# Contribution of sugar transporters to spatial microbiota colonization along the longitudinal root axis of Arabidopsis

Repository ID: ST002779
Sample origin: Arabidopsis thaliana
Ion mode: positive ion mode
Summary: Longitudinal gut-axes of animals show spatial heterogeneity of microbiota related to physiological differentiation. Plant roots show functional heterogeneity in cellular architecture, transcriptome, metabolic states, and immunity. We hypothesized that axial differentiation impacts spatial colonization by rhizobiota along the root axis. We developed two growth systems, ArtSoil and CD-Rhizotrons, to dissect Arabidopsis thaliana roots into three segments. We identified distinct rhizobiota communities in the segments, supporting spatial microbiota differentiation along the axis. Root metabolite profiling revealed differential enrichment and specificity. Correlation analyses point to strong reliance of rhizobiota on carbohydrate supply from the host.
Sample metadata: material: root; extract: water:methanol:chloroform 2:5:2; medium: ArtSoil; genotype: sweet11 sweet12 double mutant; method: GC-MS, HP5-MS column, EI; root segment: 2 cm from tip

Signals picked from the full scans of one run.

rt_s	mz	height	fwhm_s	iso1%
307	99.0	9.5e3	1	-
307	100.0	1.4e4	2	-
307	157.0	8.8e3	1	-
307	141.0	8.6e3	1	-
307	111.0	5.9e3	1	-
307	84.0	3.0e3	2	-
307	142.0	2.0e3	2	-
307	158.0	1.9e3	2	-
307	139.0	3.6e3	2	-
307	237.0	2.2e3	1	-
308	115.0	5.7e3	2	-
308	94.5	1.7e4	1	-
308	166.0	1.7e4	1	15
308	162.0	1.7e4	1	12
308	137.0	1.6e4	1	-
308	138.0	1.5e4	1	-
308	208.0	1.1e4	2	19
308	81.0	8.1e3	2	-
308	121.0	5.1e3	2	-
308	123.0	2.8e3	2	-
308	122.9	2.6e3	2	-
310	159.0	1.1e4	1	19
310	99.0	2.1e3	2	-
310	89.1	1.7e4	1	-
311	221.0	2.4e3	1	-
311	154.1	3.9e3	7	-
311	140.0	2.8e3	5	-
314	173.0	3.2e3	1	-
314	178.0	2.2e3	2	-
314	133.0	1.6e4	2	-
315	106.0	6.2e3	2	-
315	105.0	5.4e3	2	-
315	191.0	1.1e4	2	19
318	204.1	1.4e4	1	22
318	189.0	6.5e3	1	-
318	159.1	9.1e3	1	-
318	129.0	2.3e3	3	-
318	220.0	1.9e3	2	-
319	152.0	2.3e3	2	20
319	160.0	2.1e3	2	-
319	91.0	1.6e4	2	-
319	90.0	1.4e4	1	-
319	100.0	1.1e4	2	-
319	97.0	6.1e3	1	-
319	61.0	6.0e3	4	-
319	112.0	5.9e3	1	-
319	198.0	5.3e3	1	-
319	116.0	4.8e3	2	-
319	62.0	3.3e3	2	-
319	92.0	4.8e3	1	-
319	228.1	2.6e3	2	-
321	81.0	1.7e4	2	-
321	119.1	1.3e4	2	-
321	104.0	1.2e4	4	-
321	177.1	9.9e3	1	15
321	123.0	9.6e3	1	-
321	156.0	9.0e3	1	-
321	125.0	7.8e3	2	-
321	105.0	6.5e3	5	-
321	87.0	5.6e3	4	-
321	124.0	4.6e3	1	-
321	181.0	2.9e3	2	-
321	111.0	2.8e3	3	-
321	83.0	2.0e3	2	-
321	157.0	1.4e4	2	11
321	137.0	7.5e3	2	-
321	96.0	5.5e3	2	-
321	117.0	6.6e3	5	-
322	150.0	3.4e3	3	-
322	101.0	5.7e3	8	-
322	115.0	4.4e3	3	-
322	228.0	1.9e3	1	-
322	133.0	1.4e4	2	-
322	251.0	3.6e3	1	30
323	207.0	1.3e4	2	24
323	175.0	7.7e3	1	21
323	159.1	7.2e3	2	-
323	249.0	3.0e3	1	27
323	205.0	9.6e3	1	25
323	189.0	4.9e3	1	-
323	262.1	6.1e3	2	-
324	160.0	1.1e4	1	14
324	140.0	2.6e3	2	-
326	216.0	5.5e3	1	-
326	93.0	3.7e3	2	-
327	99.0	1.9e3	2	-
327	146.1	5.0e3	9	-
327	89.0	1.1e4	2	-
327	119.0	5.6e3	2	-
329	138.0	1.9e3	2	-
329	243.0	2.0e3	1	14
330	111.0	4.4e3	2	-
330	235.0	3.3e3	1	-
330	170.0	8.8e3	1	18
330	125.0	4.8e3	1	-
330	142.1	4.4e3	1	-
330	169.0	2.1e3	1	-
331	161.0	3.3e3	1	18
331	117.0	1.1e4	2	-
332	89.0	1.5e4	2	-
332	84.1	9.2e3	2	-
332	85.0	2.8e3	3	-
332	190.0	2.4e3	1	-
333	207.0	1.1e4	2	25
333	251.0	2.5e3	2	24
334	128.0	7.4e3	2	-
337	144.0	2.6e3	2	-
337	265.0	3.5e3	1	24
337	249.0	2.3e3	2	25
337	129.0	2.0e3	5	-
337	116.0	2.1e3	2	-
338	82.1	5.3e3	1	-
338	83.1	5.1e3	2	-
338	67.0	3.5e3	7	-
339	84.1	8.6e3	2	-
339	61.0	4.3e3	2	-
339	85.0	2.9e3	2	-
339	89.0	1.1e4	2	-
340	104.0	1.2e4	2	-
340	119.0	7.1e3	2	-
340	204.0	2.7e3	2	-
342	160.0	4.2e3	2	-
344	155.0	7.9e3	2	18
344	212.0	4.1e3	2	-
344	167.0	8.4e3	2	20
344	163.0	7.1e3	1	18
344	220.0	6.1e3	1	-
344	274.0	5.2e3	1	19
344	137.0	5.1e3	1	-
344	221.0	2.1e3	2	-
344	151.0	2.0e3	2	-
345	129.1	5.1e3	3	-
345	111.0	2.1e3	2	-
345	113.0	2.8e3	3	-
346	99.1	5.5e3	1	-
346	98.1	4.6e3	2	-
346	87.0	4.0e3	2	-
347	83.0	2.1e3	2	-
347	190.0	2.5e3	4	-
348	214.0	2.1e3	1	-
349	250.9	3.1e3	1	10
350	98.0	2.3e3	2	-
350	150.0	4.3e3	2	-
350	151.0	2.6e3	2	-
351	175.1	1.6e4	2	17
351	86.0	6.2e3	2	-
351	160.1	4.5e3	2	20
351	142.0	2.1e3	2	-
351	129.0	2.4e3	3	-
351	219.1	2.9e3	2	20
353	262.0	2.0e3	1	29
355	83.0	2.3e3	2	-
355	122.0	1.1e4	2	13
355	136.0	7.7e3	2	-
355	97.0	4.5e3	2	-
355	241.0	4.0e3	1	14
355	197.0	3.8e3	1	15
355	120.0	3.3e3	2	-
355	137.0	2.7e3	1	-
355	96.0	2.5e3	3	-
355	95.0	1.9e3	3	-
356	92.0	2.1e3	2	-
356	181.0	6.7e3	2	12
356	112.0	2.8e3	2	-
357	189.0	3.9e3	2	20
357	191.0	1.1e4	2	24
357	279.1	8.2e3	1	28
357	193.0	4.3e3	2	18
357	247.0	3.4e3	2	-
357	265.0	2.5e3	1	-
357	263.0	2.4e3	1	30
357	176.9	2.4e3	2	-
358	146.1	3.2e3	2	-
358	154.0	9.4e3	1	-
358	97.0	4.1e3	2	-
358	155.0	3.1e3	2	-
359	113.1	3.8e3	1	-
359	171.1	3.8e3	1	16
359	87.0	3.2e3	3	-
359	115.0	3.4e3	2	-
365	174.0	5.9e3	1	16
365	228.0	5.6e3	1	-
365	128.1	4.9e3	2	-
365	97.0	4.6e3	2	-
365	95.0	1.9e3	2	-
367	151.0	1.0e4	1	18
367	166.0	3.9e3	1	18
367	85.0	2.3e3	2	-
367	71.0	3.4e3	10	-
369	174.1	7.8e3	1	-
369	175.0	2.4e3	1	-
369	205.0	2.0e3	1	-
369	191.0	1.5e4	1	22
369	279.1	9.7e3	1	-
369	189.0	6.0e3	1	-
369	193.0	5.2e3	2	24
369	247.0	4.7e3	2	-
369	280.0	3.6e3	1	-
369	263.0	3.4e3	1	29
369	177.0	3.1e3	2	-
369	265.0	2.9e3	1	-
369	140.0	2.4e3	2	-
369	281.0	2.6e3	2	30
370	104.0	2.8e3	3	-
370	187.1	3.1e3	2	16
370	186.0	2.2e3	2	-
370	145.0	1.9e3	2	-
372	100.0	3.5e3	6	-
372	115.0	3.3e3	4	-
372	87.0	3.3e3	2	-
372	150.0	3.2e3	2	-
372	128.0	2.4e3	4	-
372	153.0	1.9e3	1	-
373	219.1	1.6e4	1	22
373	133.0	1.5e4	2	-
373	88.0	1.2e4	1	-
373	101.0	4.6e3	2	-
373	102.0	3.9e3	2	-
373	61.0	2.9e3	2	-
373	88.9	2.4e3	2	-
373	175.0	1.9e3	1	-
373	203.0	2.3e3	2	-
373	129.0	3.9e3	2	-
374	212.0	1.9e3	2	16
376	174.1	8.5e3	1	-
376	285.0	2.8e3	2	24
377	221.0	3.7e3	2	20
377	197.0	2.4e3	1	-
377	251.0	2.2e3	1	-
378	129.0	3.8e3	2	-
378	117.0	1.1e4	1	-
380	146.1	2.9e3	1	-
380	105.0	3.6e3	3	-
382	133.0	1.1e4	2	-
382	205.1	1.5e4	1	19
382	161.1	7.3e3	1	19
382	81.0	3.1e3	2	-
383	207.0	1.7e4	2	22
383	281.1	6.4e3	2	22
383	237.0	4.9e3	2	28
383	192.9	4.8e3	2	21
383	191.0	2.4e3	3	-
386	173.1	3.1e3	2	-
386	129.1	3.0e3	3	-
387	83.1	3.5e3	2	-
387	144.0	3.2e3	2	-
387	201.1	1.0e4	2	19
387	145.0	6.0e3	2	-
387	117.0	5.9e3	2	-
387	160.1	5.2e3	2	18
387	98.1	3.4e3	2	-
390	154.0	1.2e4	2	15
391	170.0	6.1e3	1	15
391	120.0	2.6e3	1	-
391	217.0	8.5e3	1	23
391	102.0	3.7e3	2	-
394	117.0	5.4e3	2	-
394	173.1	4.4e3	1	22
394	155.0	4.2e3	1	-
394	154.0	1.7e4	1	-
397	198.0	3.2e3	1	-
397	280.0	2.1e3	1	-
397	117.0	1.1e4	2	-
397	145.1	9.7e3	1	-
397	159.0	8.8e3	1	-
397	129.0	7.9e3	1	-
397	115.1	7.1e3	1	-
397	160.1	4.4e3	1	-
397	146.1	3.3e3	2	-
397	143.9	2.1e3	1	-
397	83.1	1.5e4	2	14
397	143.0	6.0e3	2	-
397	109.0	4.2e3	2	-
397	111.0	3.7e3	2	-
397	71.1	3.3e3	2	-
397	173.0	3.1e3	1	-
397	95.0	2.0e3	2	-
397	113.1	6.9e3	2	17
397	89.0	2.3e3	2	-
399	92.0	2.0e3	2	-
400	151.0	6.4e3	2	-
400	244.0	1.2e4	1	20
400	152.0	2.5e3	2	-
400	274.0	2.2e3	1	-
400	103.0	1.3e4	2	-
400	187.1	1.2e4	1	18
401	100.0	5.6e3	2	-
401	191.0	2.9e3	2	-
401	94.0	2.7e3	2	-
401	101.2	2.3e3	1	-
401	101.9	1.9e3	2	-
401	190.1	8.6e3	1	-
401	218.1	4.9e3	1	-
401	128.0	2.1e3	2	-
402	204.1	5.3e3	1	21
407	155.0	6.0e3	1	13
409	160.0	1.9e3	3	-
411	240.0	1.2e4	1	17
411	155.0	1.2e4	2	18
411	205.0	4.5e3	1	-
411	88.0	4.1e3	2	-
411	151.0	2.3e3	2	-
411	279.0	1.9e3	1	-
412	225.0	1.0e4	1	25
412	103.1	9.6e3	2	-
412	332.1	7.4e3	1	31
412	105.0	6.5e3	2	-
412	221.0	5.7e3	2	25
412	278.1	5.7e3	1	-
412	204.0	5.1e3	1	-
412	176.0	3.7e3	1	-
412	104.0	2.9e3	2	-
412	71.1	3.7e3	2	-
412	101.0	3.4e3	2	-
412	100.0	2.7e3	3	-
412	65.0	2.2e3	2	-
412	87.0	1.8e4	2	-
412	124.1	1.1e4	1	13
412	95.1	8.4e3	1	-
412	141.1	8.1e3	2	-
412	123.1	6.5e3	2	-
412	80.0	6.1e3	2	-
412	94.1	6.0e3	2	-
412	111.1	4.7e3	2	-
412	68.0	4.5e3	2	-
412	112.1	4.2e3	2	-
412	113.1	2.4e3	2	-
412	139.1	1.5e4	1	19
412	126.1	1.5e4	2	-
412	82.1	1.4e4	1	-
412	96.1	1.1e4	2	-
412	122.1	1.0e4	1	-
412	81.1	9.6e3	2	-
412	67.1	8.6e3	2	-
412	138.1	7.8e3	1	-
412	108.0	4.3e3	2	-
412	93.0	4.1e3	2	-
412	121.1	3.1e3	2	-
412	114.0	2.7e3	2	-
412	109.0	2.4e3	2	-
415	265.0	6.1e3	1	23
415	248.9	3.8e3	2	25
415	325.1	1.3e4	2	36
415	207.0	7.8e3	2	21
415	191.0	3.2e3	1	-
415	193.0	3.1e3	2	23
416	228.0	1.4e4	1	11
416	129.0	4.5e3	2	-
416	82.1	1.3e4	2	-
416	96.1	1.1e4	2	-
416	81.1	9.8e3	1	-
416	67.0	8.9e3	2	-
416	112.1	5.0e3	2	-
416	70.0	4.4e3	2	-
416	108.0	4.1e3	2	-
416	87.1	1.7e4	1	-
416	139.1	1.6e4	1	-
416	126.0	1.4e4	2	-
416	124.1	9.5e3	1	-
416	138.1	8.4e3	1	-
416	122.1	7.8e3	1	-
416	95.1	7.4e3	1	-
416	141.1	6.8e3	1	-
416	123.1	6.4e3	1	-
416	80.1	6.4e3	2	-
416	94.1	6.1e3	1	-
416	111.1	4.3e3	2	-
416	93.0	4.1e3	2	-
416	105.0	3.6e3	3	-
416	140.1	3.4e3	2	-
416	101.0	3.2e3	2	-
416	121.0	3.1e3	1	-
416	65.0	2.6e3	1	-
418	251.1	1.0e4	2	-
418	113.1	7.2e3	2	-
418	182.0	2.0e3	2	-
419	142.1	1.8e4	2	-
419	171.0	8.1e3	2	12
419	68.0	7.0e3	2	-
419	120.0	2.6e3	2	-
419	252.1	2.5e3	2	-
419	161.0	2.2e3	2	-
419	144.0	2.0e3	2	-
419	211.1	1.7e4	2	-
419	210.0	9.3e3	2	-
419	212.0	5.7e3	2	21
419	143.0	4.6e3	3	-
419	156.0	4.6e3	2	21
419	109.0	4.4e3	2	-
419	114.0	3.6e3	2	-
419	220.0	3.5e3	2	-
419	99.0	2.4e3	2	-
419	195.0	2.3e3	2	-
419	167.0	2.1e3	2	-
419	196.0	1.9e3	1	-
420	102.0	2.5e3	3	-
420	190.0	6.6e3	1	-
420	219.0	4.2e3	1	-
420	175.0	2.5e3	1	-
420	116.0	2.0e3	3	-
